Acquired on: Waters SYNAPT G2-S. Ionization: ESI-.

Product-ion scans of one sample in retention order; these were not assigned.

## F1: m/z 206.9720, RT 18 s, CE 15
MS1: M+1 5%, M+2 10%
75.0041 = 0.242
118.9933 = 1.000
131.8979 = 0.170
148.9211 = 0.155
162.9824 = 0.417
163.1435 = 0.186
206.9712 = 0.155

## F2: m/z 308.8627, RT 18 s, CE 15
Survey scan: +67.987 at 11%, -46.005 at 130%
58.9587 = 0.314
74.9568 = 0.169
102.9491 = 0.202
128.8724 = 0.450
130.8892 = 0.305
132.9045 = 0.392
134.0235 = 0.174
137.9266 = 0.174
146.9382 = 0.566
148.9021 = 0.595
150.9142 = 0.411
152.0146 = 0.251
152.9128 = 0.445
162.9629 = 0.271
172.8618 = 0.131
174.8793 = 1.000
175.0181 = 0.135
175.8783 = 0.145
190.9246 = 0.218
194.9054 = 0.152
196.9166 = 0.213
204.8543 = 0.227
205.8739 = 0.440
206.8497 = 0.522
208.9707 = 0.198
218.8675 = 0.614
220.0051 = 0.295
220.0206 = 0.561
221.0228 = 0.174
236.0177 = 0.377
240.0773 = 0.527
241.9736 = 0.189
248.8438 = 0.237
249.8415 = 0.237
250.8424 = 0.363
264.2280 = 0.140

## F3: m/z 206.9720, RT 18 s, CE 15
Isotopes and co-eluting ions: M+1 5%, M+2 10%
75.0034 = 0.195
76.0090 = 0.161
118.9949 = 1.000
130.9104 = 0.390
162.9808 = 0.588
162.9859 = 0.373
168.0089 = 0.262
206.9750 = 0.437

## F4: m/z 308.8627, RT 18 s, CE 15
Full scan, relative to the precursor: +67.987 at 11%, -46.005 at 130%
102.9500 = 0.535
128.8729 = 0.198
130.8901 = 0.862
131.0490 = 0.122
132.9045 = 0.104
146.9375 = 0.205
148.9023 = 0.157
150.0170 = 0.187
150.9144 = 0.352
159.8675 = 0.198
172.8613 = 0.115
174.8801 = 1.000
178.0099 = 0.122
179.9028 = 0.133
180.9182 = 0.129
183.9624 = 0.101
190.0124 = 0.158
190.9276 = 0.180
190.9427 = 0.111
202.8607 = 0.126
202.9433 = 0.111
206.8492 = 0.528
206.8587 = 0.108
208.9725 = 0.140
216.9239 = 0.115
218.8696 = 0.104
220.0219 = 0.424
236.0191 = 0.133
248.8610 = 0.251
250.8437 = 0.101
251.0212 = 0.108
259.9070 = 0.108
262.0723 = 0.165
262.9266 = 0.165
264.0127 = 0.358
264.0179 = 0.146

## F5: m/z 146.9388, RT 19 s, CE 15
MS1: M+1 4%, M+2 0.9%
58.9071 = 0.808
78.9177 = 1.000
121.3528 = 0.615
125.3081 = 0.654

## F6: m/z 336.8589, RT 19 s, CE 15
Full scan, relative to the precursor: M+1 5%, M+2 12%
58.9578 = 0.142
101.9507 = 0.135
102.9483 = 0.738
102.9533 = 0.249
130.9090 = 0.110
132.9093 = 0.174
136.9494 = 0.129
142.9108 = 0.135
145.9595 = 0.135
146.9396 = 1.000
150.9131 = 0.264
154.9618 = 0.316
178.9072 = 0.200
190.9310 = 0.200
192.8998 = 0.123
202.8261 = 0.181
205.8567 = 0.116
206.8481 = 0.548
206.8555 = 0.697
216.8558 = 0.174
218.8731 = 0.168
219.2711 = 0.239
222.8467 = 0.290
226.8752 = 0.123
229.8690 = 0.187
234.8424 = 0.123
246.0375 = 0.116
262.8570 = 0.148
271.8655 = 0.239
274.8847 = 0.303
291.9399 = 0.142
292.8473 = 0.174
294.9793 = 0.168
298.6919 = 0.335
317.0583 = 0.219
319.3532 = 0.290

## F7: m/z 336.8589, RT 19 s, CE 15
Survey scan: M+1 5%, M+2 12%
102.9489 = 1.000
131.0535 = 0.085
132.9048 = 0.064
146.9044 = 0.048
146.9378 = 0.310
146.9428 = 0.068
150.9136 = 0.130
166.9061 = 0.080
174.8836 = 0.059
190.9279 = 0.176
196.9320 = 0.077
198.9243 = 0.055
204.8355 = 0.152
204.8568 = 0.199
204.8678 = 0.144
206.8512 = 0.226
216.8392 = 0.154
218.8505 = 0.114
220.8512 = 0.056
221.8472 = 0.051
224.9244 = 0.093
231.0021 = 0.069
243.0255 = 0.061
244.9648 = 0.072
248.8469 = 0.125
250.8411 = 0.120
259.2977 = 0.088
269.9535 = 0.051
292.7924 = 0.053
294.8607 = 0.165
294.9755 = 0.104
295.8624 = 0.072
303.3626 = 0.154
307.7325 = 0.048
310.8613 = 0.162
313.0187 = 0.088

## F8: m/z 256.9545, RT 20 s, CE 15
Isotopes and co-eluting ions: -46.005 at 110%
103.9528 = 0.047
118.9392 = 0.211
120.9345 = 0.085
122.9713 = 0.243
136.9487 = 0.189
137.0703 = 0.079
138.9644 = 0.450
148.9478 = 0.114
149.9073 = 0.082
155.9549 = 0.066
156.9723 = 0.101
157.0637 = 0.063
158.8950 = 0.098
163.0032 = 0.062
164.9408 = 0.231
164.9488 = 0.061
166.8658 = 0.069
166.9484 = 0.098
166.9570 = 0.196
166.9623 = 0.145
182.9537 = 0.155
191.9864 = 0.057
192.9577 = 0.079
196.9201 = 0.107
196.9282 = 0.075
210.9490 = 1.000
212.9456 = 0.145
212.9622 = 0.142
214.9577 = 0.117
214.9796 = 0.066
224.8813 = 0.063
239.0164 = 0.088
239.2539 = 0.076
241.9161 = 0.110

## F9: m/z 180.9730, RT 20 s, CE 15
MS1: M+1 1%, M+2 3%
76.9690 = 0.212
136.9843 = 0.268
139.1440 = 0.381
146.8951 = 0.522
148.8986 = 1.000
162.9484 = 0.212
166.9100 = 0.268

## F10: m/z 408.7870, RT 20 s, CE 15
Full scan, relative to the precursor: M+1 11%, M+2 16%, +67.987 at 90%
76.9692 = 0.131
114.9277 = 0.115
130.8898 = 0.233
132.9046 = 0.099
148.8997 = 0.187
150.9127 = 0.102
164.9796 = 0.089
166.9140 = 0.089
172.8633 = 0.227
174.8799 = 0.108
175.0391 = 0.122
204.8574 = 0.309
206.8496 = 1.000
218.8660 = 0.217
244.7934 = 0.092
245.8524 = 0.102
250.8391 = 0.720
251.0195 = 0.148
251.8406 = 0.112
252.8257 = 0.154
257.7984 = 0.253
262.8051 = 0.148
272.8705 = 0.177
290.7946 = 0.115
294.8301 = 0.194
315.0295 = 0.122
330.8415 = 0.115
352.7908 = 0.122
363.0274 = 0.148
364.7995 = 0.092
364.9918 = 0.092
366.7239 = 0.135
375.7798 = 0.095
375.7955 = 0.302
376.8015 = 0.141
400.8452 = 0.095

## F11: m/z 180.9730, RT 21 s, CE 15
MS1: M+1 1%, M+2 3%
92.9925 = 0.365
118.9385 = 0.346
119.1268 = 0.596
123.0093 = 0.456
136.9509 = 1.000
143.8931 = 0.865
148.9003 = 0.289

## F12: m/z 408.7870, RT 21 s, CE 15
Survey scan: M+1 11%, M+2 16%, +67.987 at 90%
128.8711 = 0.185
146.9406 = 0.647
148.8998 = 0.115
150.9154 = 0.652
172.8583 = 0.398
174.8736 = 0.123
174.8794 = 0.109
190.8551 = 0.145
194.9049 = 0.141
197.8600 = 0.123
203.8417 = 0.154
204.8362 = 0.128
206.8497 = 1.000
207.8515 = 0.132
212.9567 = 0.106
216.7982 = 0.370
232.7935 = 0.379
234.8445 = 0.225
246.8105 = 0.233
250.8379 = 0.535
262.8618 = 0.132
274.9074 = 0.176
280.7955 = 0.207
291.7982 = 0.137
294.8304 = 0.220
296.9124 = 0.172
312.8445 = 0.137
317.0231 = 0.123
319.8243 = 0.106
322.8209 = 0.154
336.9918 = 0.308
340.8312 = 0.203
346.0142 = 0.150
352.7948 = 0.115
372.7849 = 0.189
391.0917 = 0.163

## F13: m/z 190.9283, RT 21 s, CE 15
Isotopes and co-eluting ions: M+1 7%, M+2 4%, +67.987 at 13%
123.8993 = 0.268
132.9035 = 0.804
174.8671 = 0.607
177.0400 = 1.000

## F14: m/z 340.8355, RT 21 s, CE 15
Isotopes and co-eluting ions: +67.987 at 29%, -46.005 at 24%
144.9574 = 0.148
145.9585 = 0.138
148.8977 = 0.211
150.9149 = 0.111
152.9069 = 0.127
167.9109 = 0.090
182.9559 = 0.090
190.8568 = 0.101
206.8490 = 1.000
206.8551 = 0.329
207.8534 = 0.185
208.8643 = 0.154
208.8791 = 0.116
224.8452 = 0.154
226.8756 = 0.175
227.8754 = 0.175
228.8919 = 0.122
233.9462 = 0.148
234.7910 = 0.079
234.8411 = 0.138
234.9919 = 0.090
236.8386 = 0.116
237.8464 = 0.079
238.0481 = 0.386
250.8411 = 0.281
251.0192 = 0.439
251.0322 = 0.196
252.8277 = 0.180
278.8074 = 0.079
298.9162 = 0.111

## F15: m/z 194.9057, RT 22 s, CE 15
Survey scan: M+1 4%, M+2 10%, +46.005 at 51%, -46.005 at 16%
78.9585 = 1.000
132.8662 = 0.204
135.7761 = 0.161
150.8976 = 0.183

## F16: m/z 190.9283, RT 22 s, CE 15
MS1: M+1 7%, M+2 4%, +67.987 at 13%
102.9495 = 1.000
145.0092 = 0.417
148.9025 = 0.472
156.9078 = 0.611
163.0369 = 0.528

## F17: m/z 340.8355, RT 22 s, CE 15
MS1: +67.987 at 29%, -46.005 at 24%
132.9069 = 0.771
146.9015 = 0.438
148.8965 = 0.944
149.9232 = 0.202
150.9164 = 0.169
150.9245 = 0.169
152.9014 = 0.270
165.1848 = 0.315
178.9417 = 0.416
190.8582 = 0.360
190.9460 = 0.281
205.0483 = 0.315
206.8516 = 1.000
206.9843 = 0.292
208.8383 = 0.371
223.0400 = 0.303
228.8906 = 0.247
243.9706 = 0.236
248.0338 = 0.360
250.8355 = 0.359
250.8399 = 0.192
251.0174 = 0.259
278.7965 = 0.191
278.8362 = 0.348
313.0768 = 0.393
322.9401 = 0.292
324.7577 = 0.169

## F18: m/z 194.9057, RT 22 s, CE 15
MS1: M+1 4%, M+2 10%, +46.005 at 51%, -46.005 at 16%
132.9046 = 0.357
133.9058 = 0.839
150.9099 = 0.322
151.9148 = 0.589
152.8961 = 0.750
152.9052 = 0.625
192.9536 = 1.000

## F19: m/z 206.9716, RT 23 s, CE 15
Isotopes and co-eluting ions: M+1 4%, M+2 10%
75.0042 = 0.687
118.9897 = 0.253
146.1902 = 0.211
148.9039 = 0.352
162.9835 = 1.000
188.9442 = 0.310

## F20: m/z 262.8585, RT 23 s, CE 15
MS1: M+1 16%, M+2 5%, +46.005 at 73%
145.0356 = 0.507
152.9067 = 0.299
158.9887 = 0.224
172.8671 = 1.000
214.9469 = 0.254
220.9728 = 0.284
226.8800 = 0.418

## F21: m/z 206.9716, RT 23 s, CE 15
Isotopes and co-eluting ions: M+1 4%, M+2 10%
118.9385 = 0.155
118.9931 = 0.901
162.9822 = 1.000
206.9696 = 0.535

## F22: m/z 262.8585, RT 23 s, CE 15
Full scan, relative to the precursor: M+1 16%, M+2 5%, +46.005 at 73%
130.8872 = 0.281
136.9371 = 0.531
152.9048 = 0.375
154.8975 = 0.750
164.8969 = 1.000
174.8767 = 0.297
175.0358 = 0.578
191.9944 = 0.234
202.8353 = 0.234
208.8666 = 0.422
220.8414 = 0.234
226.8781 = 0.828
226.9166 = 0.297
227.8250 = 0.344
234.0760 = 0.609
246.8716 = 0.266

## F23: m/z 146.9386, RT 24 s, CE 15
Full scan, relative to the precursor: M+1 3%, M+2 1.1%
58.7076 = 0.851
64.3692 = 1.000
65.5788 = 0.894
76.9699 = 0.340
100.8284 = 0.319
106.4505 = 0.681

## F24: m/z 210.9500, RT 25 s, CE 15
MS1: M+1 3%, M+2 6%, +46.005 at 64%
76.9706 = 0.242
132.9035 = 0.339
138.0678 = 1.000
140.9418 = 0.285
142.8616 = 0.242
148.9005 = 0.774
150.9125 = 0.504
150.9185 = 0.780

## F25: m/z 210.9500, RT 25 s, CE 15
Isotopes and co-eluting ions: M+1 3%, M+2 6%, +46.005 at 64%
76.9709 = 0.255
132.9046 = 1.000
148.9015 = 0.235
150.9138 = 0.186
154.9713 = 0.147

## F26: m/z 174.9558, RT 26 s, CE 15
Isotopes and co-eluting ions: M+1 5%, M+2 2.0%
102.9719 = 0.793
129.2888 = 0.241
134.9894 = 0.586
144.5965 = 1.000
158.4686 = 0.655

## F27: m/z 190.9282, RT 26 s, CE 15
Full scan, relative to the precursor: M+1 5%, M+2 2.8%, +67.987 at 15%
50.0203 = 0.390
100.9337 = 0.344
102.9469 = 0.392
113.9270 = 1.000
130.9110 = 0.688
139.8744 = 0.738

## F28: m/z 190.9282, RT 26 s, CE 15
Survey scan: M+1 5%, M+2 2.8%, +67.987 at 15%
104.9955 = 0.619
132.9041 = 0.317
150.9154 = 0.381
171.9005 = 1.000

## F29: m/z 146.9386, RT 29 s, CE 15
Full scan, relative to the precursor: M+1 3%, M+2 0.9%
146.8939 = 1.000

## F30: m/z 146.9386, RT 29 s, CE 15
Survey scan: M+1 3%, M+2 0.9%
106.9924 = 1.000
